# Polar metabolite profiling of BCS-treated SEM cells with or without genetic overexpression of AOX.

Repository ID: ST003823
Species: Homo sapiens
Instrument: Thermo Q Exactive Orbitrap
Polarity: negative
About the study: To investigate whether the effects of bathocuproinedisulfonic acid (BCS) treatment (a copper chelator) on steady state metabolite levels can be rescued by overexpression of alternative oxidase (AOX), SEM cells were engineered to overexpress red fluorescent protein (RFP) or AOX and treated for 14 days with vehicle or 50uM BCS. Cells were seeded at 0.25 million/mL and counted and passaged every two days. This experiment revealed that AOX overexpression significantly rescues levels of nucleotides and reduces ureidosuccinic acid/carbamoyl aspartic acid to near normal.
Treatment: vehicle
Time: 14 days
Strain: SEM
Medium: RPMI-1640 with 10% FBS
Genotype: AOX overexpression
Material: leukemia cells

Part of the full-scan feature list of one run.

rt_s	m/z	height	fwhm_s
533	241.217	9.8e4	29
533	458.902	8.4e4	21
533	199.097	8.2e4	27
533	303.466	6.2e4	7
534	318.096	6.1e5	9
534	341.073	1.8e5	6
534	348.062	1.8e5	6
534	327.034	7.8e4	4
535	192.023	1.3e6	16
535	119.035	1.3e6	10
535	349.059	9.6e5	6
535	143.108	8.1e5	6
535	115.076	7.1e5	32
535	199.170	4.5e5	32
535	129.092	3.6e5	30
535	101.061	3.2e5	32
535	155.000	3.0e5	30
535	425.086	2.6e5	12
535	151.040	2.4e5	30
535	93.034	2.1e5	30
535	278.998	1.8e5	4
535	223.028	1.6e5	27
535	239.060	1.5e5	29
535	249.149	1.1e5	33
535	389.034	1.1e5	4
535	372.031	1.1e5	6
535	595.921	1.0e5	6
535	409.008	9.9e4	7
535	347.043	9.3e4	4
535	242.176	8.6e4	4
535	331.555	6.4e4	7
535	453.015	6.3e4	4
535	402.048	6.2e4	3
536	665.122	7.0e4	9
536	392.051	6.2e5	4
536	390.036	5.6e5	13
536	364.991	4.1e5	3
536	357.027	3.9e5	7
536	256.236	3.7e5	35
536	407.063	2.9e5	16
536	210.034	2.8e5	10
536	233.030	2.6e5	30
536	227.202	2.1e5	33
536	361.022	2.0e5	4
536	290.990	1.9e5	10
536	339.057	1.9e5	9
536	570.998	1.8e5	3
536	432.024	1.7e5	7
536	557.143	1.6e5	6
536	389.052	1.4e5	6
536	343.042	1.3e5	14
536	433.132	1.3e5	7
536	286.919	1.3e5	13
536	356.030	1.1e5	7
537	369.004	8.3e4	13
538	456.087	3.6e5	14
538	608.160	3.5e5	6
538	226.013	3.2e5	3
538	72.993	3.1e5	4
538	333.068	2.3e5	15
538	297.047	2.2e5	35
538	381.110	2.2e5	7
539	607.939	1.8e5	14
539	408.006	9.7e4	15
539	263.002	6.0e4	10
539	432.128	9.4e5	7
539	249.022	5.5e5	7
539	664.119	4.4e5	10
539	302.035	4.3e5	4
539	615.183	3.7e5	7
539	498.039	2.9e5	4
539	284.268	2.8e5	4
540	489.068	1.3e5	10
540	499.049	1.0e5	7
541	322.021	1.2e6	13
541	271.004	5.6e5	11
541	277.943	4.4e5	4
542	358.996	9.4e4	7
542	534.077	6.3e4	12
542	521.035	6.0e4	7
542	301.043	7.9e5	9
542	126.003	6.6e5	7
544	157.014	9.8e5	13
544	73.029	9.6e5	21
545	88.012	7.8e5	18
546	407.012	6.3e5	13
547	361.047	1.2e6	19
547	182.009	9.9e5	27
547	234.991	6.7e5	16
547	394.017	5.3e5	4
547	419.010	3.7e5	4
549	346.059	1.1e5	12
549	377.005	8.0e4	28
549	452.981	6.4e4	28
549	392.065	5.9e5	4
549	533.059	3.9e5	16
549	277.943	3.8e5	4
549	350.050	3.6e5	6
551	572.001	8.3e5	6
551	260.992	7.0e5	6
551	539.024	5.3e5	6
551	276.987	4.1e5	6
551	541.022	3.8e5	6
551	274.000	2.9e5	4
551	351.103	2.9e5	26
551	350.977	2.2e5	4
551	522.087	2.1e5	12
551	351.093	2.1e5	10
551	362.993	1.8e5	6
551	409.042	1.8e5	6
551	426.937	1.7e5	6
551	275.014	1.7e5	6
551	425.087	1.4e5	4
551	321.000	1.3e5	4
551	592.984	1.2e5	6
551	532.060	1.0e5	9
551	362.053	9.3e4	18
551	386.113	8.6e4	29
551	226.996	8.4e4	4
551	143.107	6.7e5	10
551	362.036	3.5e5	4
552	351.012	2.6e5	28
552	83.014	1.3e6	29
552	393.013	1.2e6	23
552	170.009	9.5e5	13
552	565.037	4.8e5	6
554	117.008	8.2e5	21
554	332.076	6.4e5	37
554	354.064	5.9e5	4
554	437.020	5.1e5	19
555	389.013	9.2e5	27
555	334.076	8.8e5	43
555	226.018	4.5e5	4
557	662.103	5.0e5	6
557	220.179	4.2e5	4
558	540.053	1.4e5	12
558	534.959	7.1e4	15
558	551.067	3.8e5	6
558	543.060	3.0e5	4
559	663.105	6.1e4	12
560	549.057	8.0e5	21
560	176.089	6.1e5	7
560	409.042	2.4e5	4
561	358.996	7.6e4	15
561	272.089	6.1e5	18
561	333.067	3.0e5	9
562	550.060	1.4e5	31
562	381.026	6.4e4	19
563	131.046	8.4e5	9
563	339.959	5.0e5	12
563	487.200	2.2e5	7
563	566.045	2.1e5	4
564	571.053	1.8e5	24
564	529.084	9.9e4	22
564	161.046	5.4e5	7
564	128.007	3.5e5	10
564	289.029	1.9e5	4
565	533.059	7.8e5	4
565	572.002	1.2e5	4
565	274.000	9.6e4	6
565	258.985	8.5e4	4
565	331.032	7.0e4	6
566	306.985	1.3e6	3
566	364.991	1.1e6	5
566	535.074	4.7e5	32
566	190.036	4.5e5	21
566	373.027	3.0e5	6
566	436.023	1.8e5	6
566	541.023	1.8e5	3
566	501.216	1.6e5	6
566	339.200	1.5e5	4
566	330.980	1.5e5	4
566	390.016	1.5e5	4
566	557.058	1.3e5	18
566	545.058	1.3e5	4
566	438.023	1.2e5	6
567	277.056	6.7e5	9
567	188.056	6.6e5	7
567	119.035	6.5e5	33
567	197.006	3.6e5	7
567	161.009	3.4e5	98
567	139.023	2.8e5	13
567	595.011	2.5e5	5
567	407.064	1.7e5	13
567	249.150	1.5e5	9
567	233.030	1.4e5	4
567	247.045	1.0e5	4
567	269.213	9.5e4	4
567	261.073	9.0e4	4
568	390.036	4.9e5	18
568	581.017	1.0e5	10
568	461.075	9.8e4	11
569	392.052	6.0e5	17
569	254.991	6.0e5	6
569	88.004	3.8e5	45
569	349.041	2.8e5	23
569	361.022	2.6e5	12
569	262.018	2.5e5	7
569	278.998	2.0e5	15
569	795.008	2.0e5	6
569	139.004	2.0e5	6
569	113.036	1.2e5	9
569	432.976	1.2e5	5
569	231.972	1.1e5	4
569	335.079	9.7e4	31
569	567.029	9.6e4	3
569	489.069	8.9e4	7
569	366.971	8.4e4	12
569	275.092	7.9e4	40
569	306.007	7.8e4	6
569	517.140	7.0e4	4
569	460.077	6.6e4	4
570	345.059	7.9e4	18
570	315.012	6.4e4	7
570	257.981	6.5e5	3
570	408.059	6.0e5	12
570	533.058	4.3e5	4
570	353.009	3.4e5	9
570	323.062	2.3e5	21
570	95.980	1.9e5	10
570	389.034	1.8e5	12
570	365.994	1.7e5	4
570	259.985	1.6e5	6
570	627.985	1.5e5	5
570	453.015	1.4e5	6
570	682.131	1.4e5	12
570	237.124	1.3e5	86
570	418.980	1.2e5	11
570	362.993	1.2e5	8
570	260.992	9.4e4	4
570	407.044	9.0e4	6
570	567.067	8.8e4	4
570	265.083	8.7e4	6
570	330.047	8.5e4	4
570	302.052	7.7e4	3
570	275.041	7.6e4	4
570	249.025	7.0e4	4
570	292.067	6.8e4	4
570	243.062	6.5e4	6
570	399.078	6.5e4	13
570	350.976	6.2e4	4
570	321.001	6.2e4	4
570	291.008	6.0e4	9
572	589.026	3.1e5	9
572	425.038	1.2e5	9
572	103.040	8.2e4	24
573	257.981	6.9e5	3
573	213.981	5.7e5	34
573	115.040	3.3e5	508
573	157.087	2.4e5	502
573	327.033	2.3e5	8
573	167.005	2.0e5	30
573	154.015	2.0e5	13
573	145.051	1.9e5	167
573	108.042	1.8e5	12
573	339.057	1.6e5	21
573	137.024	1.2e5	52
573	471.026	1.2e5	13
573	138.014	1.2e5	9
573	201.981	1.1e5	34
573	388.032	1.0e5	3
573	241.145	9.3e4	3
573	221.082	8.8e4	6
573	144.111	8.5e4	24
573	464.991	8.4e4	6
573	227.165	8.2e4	4
573	141.092	7.1e4	6
573	365.054	6.7e4	4
573	228.205	6.0e4	4
575	121.029	9.5e5	199
575	104.035	6.2e5	12
575	80.965	6.2e5	340
575	136.040	2.3e5	21
575	169.016	1.3e5	40
575	423.039	1.3e5	3
575	372.971	1.0e5	9
575	166.044	8.5e4	9
575	133.087	8.0e4	9
575	307.213	6.9e4	9
575	409.098	6.7e4	10
575	322.981	5.9e4	46
576	545.080	7.3e4	9
576	74.025	4.3e5	12
576	305.051	3.9e5	21
576	165.019	3.7e5	509
576	409.008	2.0e5	16
576	321.046	1.8e5	19
576	407.027	1.8e5	16
576	425.003	1.4e5	9
576	390.997	1.3e5	8
576	161.036	1.3e5	9
576	159.066	1.2e5	9
576	166.014	1.0e5	7
576	77.028	9.1e4	7
576	133.014	8.5e4	10
576	123.015	8.2e4	24
576	127.040	7.9e4	16
576	406.043	7.6e4	10
576	265.057	6.9e4	4
576	223.046	6.8e4	4
576	294.993	6.5e4	13
576	405.029	6.2e4	10
576	112.999	6.0e4	6
577	353.054	1.3e5	12
577	331.055	7.6e4	9
577	337.041	7.0e4	27
577	356.976	6.3e4	9
578	344.060	3.6e5	10
578	134.049	1.7e5	9
578	246.023	1.1e5	4
578	294.083	1.0e5	11
578	233.030	6.1e4	4
579	390.080	2.2e5	7
579	168.028	7.2e5	12
579	315.081	6.7e5	9
579	147.043	3.6e5	9
579	197.995	1.7e5	31
579	372.038	1.3e5	9
579	276.072	1.2e5	10
579	157.051	1.2e5	141
579	232.082	1.1e5	12
579	337.063	1.1e5	7
579	319.048	1.0e5	15
579	294.179	8.9e4	6
579	407.045	7.4e4	7
579	360.026	7.4e4	15
579	331.047	7.0e4	7
579	184.001	6.6e4	6
579	249.061	6.4e4	4
581	174.963	1.4e6	6
581	175.035	1.0e6	4
581	175.018	9.1e5	4
581	175.088	7.6e5	6
581	71.014	6.0e5	25
581	570.997	5.4e5	3
581	138.986	5.2e5	6
581	175.037	4.9e5	6
581	116.007	4.1e5	6
581	390.048	3.4e5	9
581	534.121	2.5e5	3
581	366.068	2.3e5	12
581	347.043	2.1e5	9
581	206.030	1.9e5	7
581	217.016	1.8e5	9
581	229.976	1.8e5	4
581	344.048	1.6e5	7
581	349.058	1.6e5	4
581	426.936	1.6e5	3
581	172.958	1.6e5	6
581	363.038	1.5e5	4
581	302.051	1.5e5	3
581	551.068	1.4e5	3
581	381.048	1.2e5	6
581	173.082	1.1e5	71
581	389.013	1.1e5	4
581	232.946	1.1e5	5
581	193.008	1.0e5	21
581	211.034	9.7e4	12
581	322.078	9.0e4	4
581	321.000	9.0e4	4
581	297.882	8.9e4	4
581	260.992	8.6e4	6
581	265.020	8.5e4	4
581	337.012	8.5e4	3
581	424.054	8.1e4	4
581	197.913	7.5e4	18
581	389.052	6.9e4	9
581	155.108	6.4e4	13
581	333.077	6.4e4	7
581	402.048	6.1e4	6
582	112.988	6.6e5	6
582	329.112	3.8e5	6
582	146.040	3.2e5	4
582	320.063	1.4e5	18
582	220.147	7.4e4	11
582	425.086	7.2e4	17
582	233.030	6.3e4	4
582	278.060	6.2e4	7
582	151.051	6.0e4	7
583	350.073	1.1e5	10
583	435.078	6.6e5	13
583	380.047	1.8e5	11
583	186.953	9.5e4	6
583	86.025	8.7e4	12
583	200.174	7.6e4	24
583	351.094	7.1e4	6
583	138.015	6.7e4	10
583	245.039	6.4e4	24
585	130.051	4.8e5	9
585	154.027	4.6e5	12
585	535.026	1.8e5	25
585	261.073	1.1e5	10
585	102.020	1.0e5	45
585	199.097	1.0e5	154
585	112.040	8.5e4	6
585	93.001	7.1e4	9
585	749.184	6.3e4	6
585	398.058	6.1e4	13
586	137.041	1.3e6	6
586	134.047	2.3e5	15
